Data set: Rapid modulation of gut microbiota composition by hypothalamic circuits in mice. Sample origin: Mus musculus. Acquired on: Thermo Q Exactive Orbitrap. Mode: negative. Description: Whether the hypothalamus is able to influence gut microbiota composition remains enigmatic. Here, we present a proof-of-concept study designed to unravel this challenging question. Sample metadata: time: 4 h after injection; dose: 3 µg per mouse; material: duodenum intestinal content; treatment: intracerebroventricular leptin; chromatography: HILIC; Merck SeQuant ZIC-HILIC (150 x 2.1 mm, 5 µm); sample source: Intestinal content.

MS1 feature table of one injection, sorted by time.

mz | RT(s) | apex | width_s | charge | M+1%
134.8663 | 289 | 5.8e5 | 26 | - | -
223.0497 | 289 | 3.4e5 | 16 | - | -
281.0545 | 289 | 3.4e5 | 13 | - | -
308.0733 | 289 | 2.1e5 | 13 | - | -
245.0779 | 289 | 2.0e5 | 13 | - | -
236.0602 | 289 | 2.0e5 | 16 | - | -
155.8753 | 289 | 1.6e5 | 23 | - | -
702.3664 | 289 | 1.4e5 | 13 | - | -
138.0209 | 289 | 9.3e4 | 69 | - | -
577.1604 | 289 | 9.2e4 | 26 | - | -
145.0630 | 289 | 8.8e4 | 16 | - | -
225.0465 | 289 | 8.5e4 | 13 | - | -
159.0673 | 289 | 8.0e4 | 56 | - | -
157.8732 | 289 | 7.9e4 | 20 | - | -
256.0591 | 289 | 6.8e4 | 16 | - | -
182.9243 | 289 | 6.8e4 | 108 | - | -
185.0142 | 289 | 6.5e4 | 13 | - | -
116.9084 | 289 | 6.5e4 | 52 | - | -
199.0383 | 289 | 6.4e4 | 20 | - | -
138.9719 | 289 | 6.0e4 | 59 | - | -
525.2696 | 289 | 6.0e4 | 20 | - | -
311.1684 | 289 | 5.6e4 | 78 | - | -
212.9995 | 289 | 5.5e4 | 46 | - | -
164.0477 | 289 | 4.9e4 | 29 | - | -
84.9436 | 289 | 4.8e4 | 46 | - | -
188.0701 | 289 | 4.5e4 | 13 | - | -
127.0526 | 289 | 4.4e4 | 36 | - | -
163.9094 | 289 | 4.4e4 | 13 | - | -
379.0980 | 289 | 4.1e4 | 36 | - | -
228.9019 | 289 | 4.0e4 | 248 | - | -
187.9424 | 289 | 3.8e4 | 23 | - | -
169.0154 | 289 | 3.7e4 | 23 | - | -
165.0204 | 289 | 3.1e4 | 33 | - | -
696.4698 | 289 | 3.0e4 | 26 | - | -
136.9926 | 289 | 2.8e4 | 20 | - | -
192.0345 | 289 | 2.5e4 | 20 | - | -
157.0283 | 293 | 2.7e5 | 13 | - | -
183.0053 | 293 | 1.4e5 | 46 | - | -
167.0571 | 293 | 1.1e5 | 13 | - | -
259.0222 | 293 | 1.1e5 | 23 | - | -
208.9862 | 293 | 9.4e4 | 39 | - | -
80.9656 | 293 | 8.4e4 | 33 | - | -
311.9950 | 293 | 8.3e4 | 13 | - | -
182.9220 | 293 | 7.5e4 | 52 | - | -
286.0413 | 293 | 7.5e4 | 23 | - | -
72.9933 | 293 | 7.4e4 | 42 | - | -
247.0396 | 293 | 7.0e4 | 42 | - | -
189.0415 | 293 | 6.4e4 | 39 | - | -
189.0049 | 293 | 6.4e4 | 33 | - | -
122.9771 | 293 | 5.6e4 | 62 | - | -
392.1751 | 293 | 5.2e4 | 42 | - | -
359.1573 | 293 | 5.2e4 | 20 | - | -
88.0046 | 293 | 4.5e4 | 82 | - | -
189.8587 | 293 | 4.5e4 | 13 | - | -
265.1476 | 293 | 4.5e4 | 56 | - | -
126.9529 | 293 | 4.1e4 | 42 | - | -
112.9926 | 293 | 3.4e4 | 26 | - | -
239.0598 | 293 | 3.1e4 | 26 | - | -
738.5090 | 293 | 2.9e4 | 29 | - | -
404.1927 | 296 | 6.2e5 | 16 | 1 | 19
411.1079 | 296 | 3.9e5 | 16 | - | -
175.0257 | 296 | 3.7e5 | 49 | - | -
162.8402 | 296 | 3.5e5 | 16 | - | -
207.0516 | 296 | 3.4e5 | 29 | - | -
160.8431 | 296 | 3.3e5 | 20 | - | -
231.9319 | 296 | 3.0e5 | 49 | - | -
136.8644 | 296 | 2.8e5 | 26 | - | -
133.0155 | 296 | 2.4e5 | 46 | - | -
99.0096 | 296 | 2.2e5 | 42 | - | -
440.1693 | 296 | 1.9e5 | 13 | - | -
142.9997 | 296 | 1.4e5 | 46 | - | -
225.0078 | 296 | 1.4e5 | 20 | - | -
236.0052 | 296 | 1.3e5 | 26 | - | -
211.0021 | 296 | 1.3e5 | 29 | - | -
166.0155 | 296 | 1.2e5 | 29 | - | -
164.8372 | 296 | 1.2e5 | 16 | - | -
438.1268 | 296 | 1.1e5 | 13 | - | -
196.9766 | 296 | 1.1e5 | 20 | - | -
413.1049 | 296 | 1.1e5 | 16 | - | -
124.0165 | 296 | 9.7e4 | 82 | - | -
530.2787 | 296 | 9.4e4 | 29 | 1 | 31
191.0204 | 296 | 9.3e4 | 42 | - | -
467.1878 | 296 | 8.5e4 | 16 | - | -
276.0182 | 296 | 8.2e4 | 13 | - | -
140.0366 | 296 | 7.8e4 | 52 | - | -
126.9063 | 296 | 7.5e4 | 39 | - | -
201.0539 | 296 | 7.4e4 | 20 | - | -
392.1389 | 296 | 7.4e4 | 36 | - | -
187.8616 | 296 | 7.3e4 | 16 | - | -
255.0098 | 296 | 6.9e4 | 49 | - | -
229.0130 | 296 | 6.3e4 | 39 | - | -
158.0106 | 296 | 5.9e4 | 46 | - | -
195.8116 | 296 | 4.4e4 | 13 | - | -
171.0673 | 296 | 2.7e4 | 29 | - | -
80.9753 | 299 | 7.3e5 | 29 | - | -
375.1316 | 299 | 3.2e5 | 16 | - | -
111.0101 | 299 | 2.9e5 | 29 | - | -
255.0885 | 299 | 2.5e5 | 16 | - | -
237.0255 | 299 | 1.9e5 | 56 | - | -
305.0126 | 299 | 1.1e5 | 26 | - | -
327.0754 | 299 | 1.1e5 | 13 | - | -
238.0207 | 299 | 8.4e4 | 36 | - | -
126.0209 | 299 | 8.1e4 | 49 | - | -
137.0255 | 299 | 7.5e4 | 62 | - | -
806.3920 | 299 | 5.1e4 | 20 | - | -
465.2986 | 299 | 5.0e4 | 16 | - | -
152.9970 | 299 | 4.9e4 | 36 | - | -
163.0161 | 299 | 4.8e4 | 69 | - | -
312.9291 | 299 | 4.6e4 | 46 | - | -
890.4239 | 299 | 4.5e4 | 13 | - | -
187.0986 | 299 | 4.3e4 | 65 | - | -
330.1310 | 299 | 4.3e4 | 20 | - | -
320.9600 | 299 | 4.2e4 | 23 | - | -
313.2386 | 299 | 3.7e4 | 65 | - | -
116.9299 | 299 | 2.6e4 | 33 | - | -
232.9322 | 299 | 2.3e4 | 42 | - | -
182.9827 | 302 | 3.9e5 | 23 | - | -
85.0300 | 302 | 2.1e5 | 29 | - | -
61.9863 | 302 | 1.2e5 | 16 | - | -
742.3599 | 302 | 6.9e4 | 16 | - | -
141.0319 | 302 | 3.6e4 | 65 | - | -
357.0554 | 306 | 5.9e5 | 13 | - | -
230.9977 | 306 | 5.7e5 | 36 | - | -
756.3417 | 306 | 4.1e5 | 16 | 1 | 50
371.0055 | 306 | 3.7e5 | 13 | - | -
333.0939 | 306 | 3.5e5 | 16 | 1 | 14
373.0027 | 306 | 1.7e5 | 13 | - | -
302.0452 | 306 | 1.6e5 | 13 | - | -
475.0666 | 306 | 1.2e5 | 16 | - | -
200.0570 | 306 | 1.2e5 | 13 | - | -
110.0260 | 306 | 1.1e5 | 16 | - | -
349.0892 | 306 | 1.1e5 | 13 | - | -
328.0789 | 306 | 7.2e4 | 13 | - | -
539.1809 | 306 | 6.8e4 | 20 | - | -
244.0592 | 306 | 6.2e4 | 20 | - | -
455.0981 | 306 | 5.8e4 | 13 | - | -
437.2676 | 306 | 5.7e4 | 13 | - | -
72.2684 | 306 | 5.3e4 | 13 | - | -
241.0585 | 306 | 4.5e4 | 13 | - | -
453.3042 | 306 | 2.6e4 | 26 | - | -
178.0520 | 306 | 2.5e4 | 26 | - | -
664.3029 | 309 | 2.4e5 | 16 | 1 | 27
187.0037 | 309 | 2.3e5 | 16 | - | -
197.0322 | 309 | 1.5e5 | 16 | - | -
265.0189 | 309 | 1.2e5 | 16 | - | -
108.0212 | 309 | 8.5e4 | 13 | - | -
189.0007 | 309 | 8.0e4 | 13 | - | -
278.9693 | 309 | 7.1e4 | 13 | - | -
126.0321 | 309 | 6.7e4 | 69 | - | -
615.3404 | 309 | 5.7e4 | 16 | - | -
362.1027 | 309 | 5.5e4 | 16 | - | -
161.0112 | 309 | 4.1e4 | 49 | - | -
184.9851 | 309 | 2.9e4 | 36 | - | -
327.2333 | 309 | 2.6e4 | 36 | - | -
158.0469 | 312 | 7.4e4 | 20 | - | -
183.0545 | 312 | 6.8e4 | 68 | - | -
707.3163 | 312 | 5.2e4 | 46 | - | -
194.9896 | 312 | 4.8e4 | 68 | - | -
229.0870 | 312 | 4.1e4 | 108 | - | -
124.0416 | 312 | 2.1e4 | 36 | - | -
155.0475 | 315 | 8.1e4 | 26 | - | -
171.0786 | 315 | 3.0e4 | 49 | - | -
132.9858 | 315 | 2.3e4 | 20 | - | -
444.3333 | 319 | 2.0e5 | 13 | 1 | 22
236.0528 | 319 | 1.4e5 | 20 | - | -
91.9906 | 319 | 1.0e5 | 29 | - | -
514.3162 | 322 | 5.9e5 | 36 | - | -
163.0623 | 322 | 1.0e5 | 16 | - | -
183.0567 | 322 | 5.7e4 | 140 | - | -
188.0935 | 322 | 4.9e4 | 16 | - | -
255.2327 | 322 | 4.1e4 | 26 | - | -
293.9742 | 322 | 3.6e4 | 23 | - | -
144.1041 | 322 | 3.4e4 | 16 | - | -
132.8690 | 325 | 6.1e5 | 39 | - | -
80.9752 | 325 | 5.8e5 | 29 | - | -
535.0902 | 325 | 1.9e5 | 39 | 1 | 27
168.9822 | 325 | 1.1e5 | 26 | - | -
79.9549 | 325 | 2.5e4 | 39 | - | -
145.0153 | 328 | 2.1e5 | 20 | - | -
228.9852 | 328 | 1.9e5 | 52 | - | -
514.2113 | 328 | 4.7e4 | 33 | - | -
325.2386 | 328 | 3.6e4 | 62 | - | -
91.0194 | 328 | 3.4e4 | 19 | - | -
142.9251 | 328 | 2.9e4 | 42 | - | -
185.0574 | 332 | 5.3e4 | 26 | - | -
515.3030 | 335 | 4.6e5 | 19 | - | -
706.3132 | 335 | 1.2e5 | 39 | - | -
514.6015 | 335 | 5.2e4 | 29 | - | -
180.0345 | 335 | 2.3e4 | 20 | - | -
128.5744 | 338 | 3.7e5 | 29 | - | -
128.8251 | 338 | 9.9e4 | 23 | - | -
337.0391 | 338 | 9.8e4 | 16 | - | -
271.1278 | 338 | 6.6e4 | 29 | - | -
515.2365 | 338 | 4.9e4 | 20 | - | -
194.1042 | 338 | 4.3e4 | 187 | - | -
71.7951 | 338 | 3.0e4 | 23 | - | -
513.9756 | 341 | 7.5e4 | 13 | - | -
144.0677 | 341 | 4.0e4 | 52 | - | -
79.9550 | 341 | 3.6e4 | 83 | - | -
79.9557 | 341 | 3.6e4 | 39 | - | -
